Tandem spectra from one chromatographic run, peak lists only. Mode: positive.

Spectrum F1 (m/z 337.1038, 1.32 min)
Strong (20-100%): 337.104
Weak (0-20%): 85.021,140.069,150.122,165.808,171.157,189.216,238.928

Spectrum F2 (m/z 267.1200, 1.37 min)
Strong (20-100%): 99.045,209.080,216.894,234.904,244.890,249.150
Weak (0-20%): 109.102,121.066,123.082,125.062,153.093,162.007,173.098,199.030,209.118,220.909,231.140,236.089,249.114,251.129

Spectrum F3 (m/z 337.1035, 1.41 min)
Strong (20-100%): 337.103
Weak (0-20%): 162.577,284.303

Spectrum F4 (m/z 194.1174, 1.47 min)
Strong (20-100%): 135.046,194.121
Weak (0-20%): 89.061,93.071,105.072,107.051,107.087,109.960,131.087,133.087,133.102,135.082,136.049,141.972,142.980,149.098,153.093,170.973,172.955,172.980,177.094

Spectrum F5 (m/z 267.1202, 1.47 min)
Strong (20-100%): 216.894,234.904,244.890,245.010
Weak (0-20%): 81.071,95.087,99.045,107.087,109.065,123.045,149.097,167.072,168.811,191.108,207.102,209.081,209.120,249.152,251.128,263.028

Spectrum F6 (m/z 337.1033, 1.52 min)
Strong (20-100%): 337.103
Weak (0-20%): 78.875,79.068,86.087,169.967,184.173,296.153

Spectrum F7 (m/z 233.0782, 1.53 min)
Strong (20-100%): 233.082
Weak (0-20%): 84.956,84.961,88.023,93.072,95.050,99.988,113.965,117.999,118.087,158.119,204.937,222.093

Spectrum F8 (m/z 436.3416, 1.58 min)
Strong (20-100%): 149.023
Weak (0-20%): 100.952,107.050,113.134,134.020,139.040,140.060,140.070,150.028,167.036,167.072,330.335,333.853

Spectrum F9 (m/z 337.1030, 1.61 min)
Strong (20-100%): 251.759,299.823

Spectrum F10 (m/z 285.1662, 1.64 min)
Strong (20-100%): 285.166
Weak (0-20%): 86.008,86.097,89.061,99.045,103.018,109.066,139.076,228.141,239.064,253.089,257.074,266.210,267.129,267.161,268.164

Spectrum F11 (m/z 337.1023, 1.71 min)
Strong (20-100%): 110.986,130.050,138.056,140.070,185.774,215.798,220.825,296.156,315.892

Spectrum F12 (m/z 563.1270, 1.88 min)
Strong (20-100%): 140.068,219.018,237.028,403.090,517.122,518.126
Weak (0-20%): 98.976,116.987,143.003,158.996,161.014,170.996,177.007,185.012,189.009,201.007,203.025,259.053,287.048,295.054,301.060,313.059,351.066,385.087,427.090,445.108,535.131,563.124

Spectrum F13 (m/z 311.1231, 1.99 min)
Strong (20-100%): 211.075,253.086
Weak (0-20%): 151.041,177.050,212.079,225.091,249.094,251.110,267.123,269.119,275.106,293.141

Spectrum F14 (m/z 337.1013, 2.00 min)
Strong (20-100%): 100.870,145.102,173.025,181.052,281.740,321.137

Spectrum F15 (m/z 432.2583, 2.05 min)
Strong (20-100%): 149.098,151.041,207.138,208.144,303.086
Weak (0-20%): 95.087,113.061,123.046,123.082,135.118,139.041,140.070,161.134,165.129,174.083,189.130,209.157,225.150

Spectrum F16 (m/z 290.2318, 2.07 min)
Strong (20-100%): 123.044,139.039,165.055
Weak (0-20%): 124.049,140.042,147.044,161.061,183.104,207.065,209.156

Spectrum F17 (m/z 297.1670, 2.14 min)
Strong (20-100%): 297.166
Weak (0-20%): 85.030,95.051,95.087,99.045,107.087,109.066,123.082,127.077,133.066,135.082,137.025,139.076,153.092,167.071,171.067,181.049,181.087,182.055,195.103,219.017,223.098,231.062,237.027,241.041,279.125,279.161,281.141

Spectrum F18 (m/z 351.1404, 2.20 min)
Strong (20-100%): 90.978,95.050,99.045,123.045,181.050,230.142,245.154,293.139,335.151,335.186

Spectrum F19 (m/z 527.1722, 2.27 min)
Strong (20-100%): 317.084,527.173
Weak (0-20%): 137.061,140.070,151.077,163.077,229.072,233.081,267.161,268.163,283.155,299.130,317.143,318.092,318.144,395.137

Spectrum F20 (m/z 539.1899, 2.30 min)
Strong (20-100%): 175.039,181.050,539.187
Weak (0-20%): 85.030,97.029,140.068,142.890,151.041,158.952,169.052,267.157,268.161,279.104,286.856,295.157,297.116,438.792

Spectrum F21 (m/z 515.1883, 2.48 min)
Strong (20-100%): 515.188
Weak (0-20%): 95.060,97.030,97.869,123.045,137.062,139.041,140.068,153.020,161.944,181.052,182.056,183.103,185.084,185.782,249.115,253.253,258.199,475.133,485.434

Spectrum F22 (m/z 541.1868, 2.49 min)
Strong (20-100%): 181.049,219.101
Weak (0-20%): 123.045,137.062,140.068,151.075,181.027,181.088,182.053,189.091,199.062,209.084,220.105,261.116,287.128,289.106,313.143,331.153,332.163,343.107

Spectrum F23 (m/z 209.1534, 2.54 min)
Strong (20-100%): 93.070,99.044,107.086,109.065,109.101,121.101,123.081,133.101,135.080,137.096,149.060,149.132,151.112,173.132,191.143,209.157
Weak (0-20%): 81.070,95.086,99.081,105.034,105.070,119.086,124.084,125.060,131.086,152.115,153.091,167.143

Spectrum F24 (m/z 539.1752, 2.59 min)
Strong (20-100%): 181.049,219.101
Weak (0-20%): 81.035,125.062,140.049,140.068,151.041,155.072,179.072,182.053,189.094,197.081,199.063,325.091

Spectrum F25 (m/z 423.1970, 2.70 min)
Strong (20-100%): 140.068,167.070
Weak (0-20%): 83.050,89.061,95.050,99.045,109.066,123.044,135.082,151.040,151.077,161.061,163.077,165.092,168.075,179.071,181.124,193.089,205.087,209.120,223.097,225.113,227.132,251.129,351.182,365.161,405.193,407.208

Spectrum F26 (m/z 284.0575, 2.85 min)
Strong (20-100%): 261.042
Weak (0-20%): 81.071,95.050,95.087,97.065,99.044,109.066,123.082,125.061,127.113,133.103,163.112,181.125,187.005,199.099,225.020,243.031,245.073,249.185,253.089,261.003,262.044,267.199,279.052

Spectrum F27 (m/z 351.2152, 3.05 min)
Strong (20-100%): 351.214
Weak (0-20%): 99.045,107.087,109.029,109.066,149.097,165.093,167.069,235.072,235.094,236.098,251.129,277.104,293.140,293.177,333.204,334.211,335.188

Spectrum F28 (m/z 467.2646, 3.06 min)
Strong (20-100%): 140.068,467.264
Weak (0-20%): 93.071,95.087,99.046,109.066,123.044,165.091,207.102,225.112,251.126,265.146,267.160,291.158,295.155,307.156,309.172,335.188,351.183,351.220,352.185,391.213,409.217,410.230,411.241,449.252,450.256,451.272

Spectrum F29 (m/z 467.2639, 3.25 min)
Strong (20-100%): 467.261
Weak (0-20%): 107.087,109.066,123.043,123.082,125.098,140.070,165.091,167.069,251.091,251.098,251.125,252.132,265.144,267.161,291.159,293.140,309.166,325.164,335.188,349.204,351.177,352.186,365.197,391.217,409.219,449.251,450.259

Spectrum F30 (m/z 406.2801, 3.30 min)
Strong (20-100%): 251.125
Weak (0-20%): 83.050,99.045,101.060,107.087,109.066,111.082,119.087,123.044,125.097,167.070,207.101,233.118,251.101,252.128,265.145,293.135,343.216,389.192

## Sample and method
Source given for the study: drinking fountain
Mass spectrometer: Q Exactive
Preparation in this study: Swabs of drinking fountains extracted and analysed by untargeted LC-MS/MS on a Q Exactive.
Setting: public drinking fountain
Material: drinking fountain swab
Title: Wide MS Course Human Habitat Group 5
Keywords: Metabolomics, Meta-metabolimcs
MassIVE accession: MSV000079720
